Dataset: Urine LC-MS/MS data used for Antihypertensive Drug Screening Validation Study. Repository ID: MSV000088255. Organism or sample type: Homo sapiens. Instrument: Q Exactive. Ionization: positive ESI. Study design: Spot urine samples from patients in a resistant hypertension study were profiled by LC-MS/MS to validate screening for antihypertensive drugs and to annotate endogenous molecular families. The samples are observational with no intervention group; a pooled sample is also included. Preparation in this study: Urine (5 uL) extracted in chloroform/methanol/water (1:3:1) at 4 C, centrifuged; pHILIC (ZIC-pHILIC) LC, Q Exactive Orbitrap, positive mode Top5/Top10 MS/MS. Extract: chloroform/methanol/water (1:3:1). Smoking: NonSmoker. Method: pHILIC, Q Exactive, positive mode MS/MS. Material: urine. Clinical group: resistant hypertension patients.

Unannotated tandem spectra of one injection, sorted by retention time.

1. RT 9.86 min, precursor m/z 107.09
58.066(25), 59.069(100), 62.982(10), 89.079(10), 90.087(12), 107.090(69)

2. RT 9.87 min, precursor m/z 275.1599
60.081(3), 84.081(3), 85.029(100), 118.086(2), 128.953(3), 132.065(3), 144.993(15), 157.049(25), 216.086(6), 234.077(34), 275.162(35)

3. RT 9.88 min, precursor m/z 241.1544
58.065(35), 70.065(7), 84.081(16), 98.096(2), 128.107(4), 144.101(1), 168.103(1), 196.097(7), 241.153(100)

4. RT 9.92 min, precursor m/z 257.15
74.096(16), 114.089(4), 123.012(3), 140.068(100), 212.095(28), 257.147(6)

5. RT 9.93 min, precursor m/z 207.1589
55.055(17), 57.070(29), 65.003(3), 83.061(4), 89.060(100), 101.096(14), 103.054(4), 107.070(4), 120.081(6), 124.087(8), 133.086(16), 151.096(16), 165.113(7)

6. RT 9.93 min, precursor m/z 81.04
53.894(3), 53.998(30), 54.034(100)

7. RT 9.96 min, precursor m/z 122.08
58.066(10), 61.040(100), 62.037(41), 62.043(52)

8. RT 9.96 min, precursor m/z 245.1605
70.065(85), 71.049(18), 71.061(52), 72.081(10), 74.024(4), 88.087(4), 115.087(21), 116.070(8), 157.096(15), 158.081(30), 159.059(4), 172.109(6), 175.108(8), 189.211(4), 214.120(16), 245.160(100)

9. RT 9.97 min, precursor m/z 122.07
58.065(7), 61.040(100), 62.037(39), 62.043(57), 122.070(2)

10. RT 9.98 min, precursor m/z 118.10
58.066(100), 59.073(61)

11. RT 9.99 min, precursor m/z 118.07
58.065(100), 59.073(60), 72.081(3)

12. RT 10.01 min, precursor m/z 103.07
61.040(100), 62.037(33), 62.043(50)

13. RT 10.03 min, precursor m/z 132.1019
58.065(6), 69.070(22), 86.096(100), 87.044(13), 114.092(3), 132.102(18)

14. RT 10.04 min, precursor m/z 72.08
55.055(19), 57.057(11), 72.081(100)

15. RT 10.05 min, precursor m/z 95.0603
53.998(100), 54.034(57), 67.029(3), 68.050(12), 95.060(73)

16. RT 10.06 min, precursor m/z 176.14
58.065(19), 59.073(12), 118.086(100), 165.913(2)

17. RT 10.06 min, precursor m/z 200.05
56.893(5), 56.965(100), 62.037(5), 98.987(8), 116.997(33), 127.144(7), 127.869(6), 135.008(77), 153.018(13), 177.031(12)

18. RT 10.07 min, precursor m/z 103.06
61.040(100), 62.037(30), 62.043(47)

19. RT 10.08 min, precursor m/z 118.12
58.066(100), 59.073(59), 72.081(20)

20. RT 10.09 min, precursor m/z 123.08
61.040(99), 62.037(5), 62.043(5), 63.044(100), 118.046(6), 119.030(6), 121.028(5)

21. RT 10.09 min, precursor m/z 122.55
61.040(100), 62.037(31), 62.043(50), 63.044(16), 90.035(3), 119.030(6)

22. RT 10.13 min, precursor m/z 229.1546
58.065(8), 59.073(2), 60.081(5), 68.050(3), 70.065(64), 96.081(7), 114.056(4), 114.091(2), 124.076(2), 142.087(27), 229.153(100)

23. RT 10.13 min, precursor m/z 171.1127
55.055(2), 57.058(13), 72.045(7), 72.081(2), 84.080(9), 89.071(4), 108.081(12), 125.108(100), 171.114(76)

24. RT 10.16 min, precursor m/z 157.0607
56.050(2), 81.045(7), 82.053(42), 83.060(33), 111.055(100), 157.061(26)

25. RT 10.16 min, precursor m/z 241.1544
56.965(4), 58.065(32), 70.065(6), 84.081(15), 98.096(2), 116.997(1), 128.107(3), 135.008(4), 144.103(1), 177.029(2), 196.096(6), 241.153(100)

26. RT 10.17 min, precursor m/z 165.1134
66.034(35), 75.972(6), 83.060(8), 107.060(100), 124.087(35), 148.087(44), 150.883(7), 154.923(7), 160.055(9), 165.115(17)

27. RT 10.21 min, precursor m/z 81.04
53.998(28), 54.034(100), 62.069(2)

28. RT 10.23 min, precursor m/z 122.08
61.040(100), 62.037(34), 62.043(57)

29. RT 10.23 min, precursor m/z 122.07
61.040(100), 62.037(39), 62.043(55)

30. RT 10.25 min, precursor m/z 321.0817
53.039(4), 55.018(3), 71.049(8), 85.029(7), 95.013(9), 99.044(44), 103.039(4), 111.960(4), 113.024(5), 127.040(18), 128.874(5), 141.018(6), 145.049(100), 255.758(4), 265.214(4), 272.830(4)

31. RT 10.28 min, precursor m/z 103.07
61.040(100), 62.037(34), 62.043(45)

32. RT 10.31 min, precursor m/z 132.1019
69.034(11), 71.049(3), 87.044(100), 114.091(30), 132.102(46)

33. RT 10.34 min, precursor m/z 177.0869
61.040(3), 70.065(53), 71.049(100), 88.076(5), 117.055(3), 131.082(11), 134.082(3), 136.048(7), 160.060(6)

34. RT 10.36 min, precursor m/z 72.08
53.039(1), 54.911(1), 55.055(24), 56.050(1), 57.058(14), 69.045(1), 72.081(100)

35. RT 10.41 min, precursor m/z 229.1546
58.066(10), 59.073(2), 60.081(5), 68.050(3), 70.065(80), 96.081(7), 114.055(4), 114.091(3), 124.076(2), 132.065(2), 142.087(30), 229.153(100)

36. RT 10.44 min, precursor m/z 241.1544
56.965(1), 58.065(32), 70.065(7), 84.081(15), 98.096(2), 114.055(1), 128.107(4), 135.008(1), 144.101(1), 168.103(1), 177.029(1), 196.096(5), 241.153(100)

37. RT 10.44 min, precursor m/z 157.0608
81.045(5), 82.053(37), 83.061(31), 111.055(100), 130.066(6), 157.061(29)

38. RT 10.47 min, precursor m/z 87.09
53.039(10), 58.065(3), 70.065(100), 87.092(13)

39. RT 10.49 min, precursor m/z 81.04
53.998(31), 54.034(100)

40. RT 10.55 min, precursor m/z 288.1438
53.039(3), 57.034(5), 60.081(7), 69.070(4), 69.891(3), 70.905(3), 82.051(3), 84.081(3), 85.029(100), 99.044(5), 109.028(3), 111.116(4), 127.040(16), 127.144(3), 144.101(4), 195.846(3), 209.039(3), 229.071(26), 235.001(3), 288.146(56)
